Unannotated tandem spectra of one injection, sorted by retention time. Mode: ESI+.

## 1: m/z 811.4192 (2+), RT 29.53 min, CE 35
666.258 10
680.191 47
680.920 18
722.761 11
723.513 5
728.040 8
736.746 100
737.455 33
788.536 24
793.708 9
802.183 6
1065.596 4
1066.495 8
1164.557 7
1165.563 20
1166.501 6
1221.606 5
1222.534 7

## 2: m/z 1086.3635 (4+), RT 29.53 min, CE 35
710.429 24
713.919 21
767.119 17
778.015 34
947.968 15
1029.585 28
1044.886 50
1209.684 41
1210.638 16
1228.827 19
1393.655 22
1394.404 15
1404.724 69
1405.336 67
1427.446 22
1457.906 32
1566.707 100
1567.483 14

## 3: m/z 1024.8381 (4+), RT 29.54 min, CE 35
379.032 19
681.089 19
735.363 56
737.200 8
801.396 22
861.949 32
862.558 21
952.602 14
982.175 21
999.279 28
1008.254 20
1148.786 14
1203.799 97
1240.221 51
1248.542 100
1299.624 60
1400.696 24
1458.641 6

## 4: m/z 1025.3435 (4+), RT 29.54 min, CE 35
575.292 39
713.127 18
793.567 18
845.384 47
851.065 41
863.568 24
923.010 100
942.818 18
963.979 31
1000.259 23
1106.996 21
1135.553 34
1199.057 60
1200.174 28
1248.677 71
1283.759 25
1293.934 21
1565.894 27

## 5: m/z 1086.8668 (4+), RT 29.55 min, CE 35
714.134 23
767.131 16
778.020 21
778.908 20
948.494 14
1029.731 13
1045.308 42
1209.590 21
1210.542 12
1229.512 9
1394.033 18
1394.865 22
1405.158 46
1405.934 62
1457.927 14
1458.565 14
1566.544 31
1567.462 100

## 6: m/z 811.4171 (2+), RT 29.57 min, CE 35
666.170 12
680.227 48
680.993 17
722.789 15
723.438 5
728.098 5
736.276 12
736.975 100
737.899 5
788.388 17
789.099 5
793.624 11
802.080 6
1065.515 5
1066.530 8
1164.514 9
1165.567 15
1222.529 6

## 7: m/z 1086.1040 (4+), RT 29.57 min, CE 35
548.931 15
653.700 11
710.450 21
713.808 17
766.924 12
769.375 17
777.827 20
937.108 18
1029.475 24
1044.876 28
1209.548 21
1210.635 10
1228.750 12
1394.223 17
1404.975 82
1405.809 11
1458.008 21
1566.655 100

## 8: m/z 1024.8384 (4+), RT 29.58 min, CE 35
309.814 21
619.332 23
648.657 27
700.359 16
713.591 15
770.693 17
778.052 36
845.443 22
863.633 49
894.068 17
896.478 25
914.678 43
975.299 16
1006.153 17
1126.637 100
1155.984 50
1204.362 15
1248.590 52

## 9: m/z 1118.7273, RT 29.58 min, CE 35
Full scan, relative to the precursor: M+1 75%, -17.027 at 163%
754.831 22
956.238 81
997.953 22
999.955 84
1014.332 56
1035.611 49
1099.393 100
1100.481 32

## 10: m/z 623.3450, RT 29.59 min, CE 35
195.218 6
267.165 11
268.996 5
379.284 9
394.792 5
411.270 40
443.361 10
461.299 46
479.225 13
503.283 8
531.068 6
541.458 6
554.613 8
558.594 7
569.264 6
587.350 13
591.128 9
605.310 100

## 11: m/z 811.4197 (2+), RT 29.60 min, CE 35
666.658 13
680.197 50
680.969 17
722.799 12
723.502 5
736.772 100
737.482 34
788.346 26
789.089 5
793.694 11
802.082 5
1065.558 4
1066.476 8
1164.484 7
1165.531 20
1166.637 6
1222.564 8

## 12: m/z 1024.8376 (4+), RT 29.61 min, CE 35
697.155 45
734.268 48
750.588 13
776.617 62
788.628 19
791.778 5
812.214 18
822.591 34
833.073 32
845.602 18
863.276 35
909.359 25
942.655 9
1199.374 33
1249.924 100
1322.330 7
1600.903 18

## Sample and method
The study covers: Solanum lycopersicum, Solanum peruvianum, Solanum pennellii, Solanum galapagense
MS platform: LTQ-FT (Thermo Fisher Scientific)
Sample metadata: cultivar: LA0716; tissue: fruit; organism: Solanum pennellii
Dataset: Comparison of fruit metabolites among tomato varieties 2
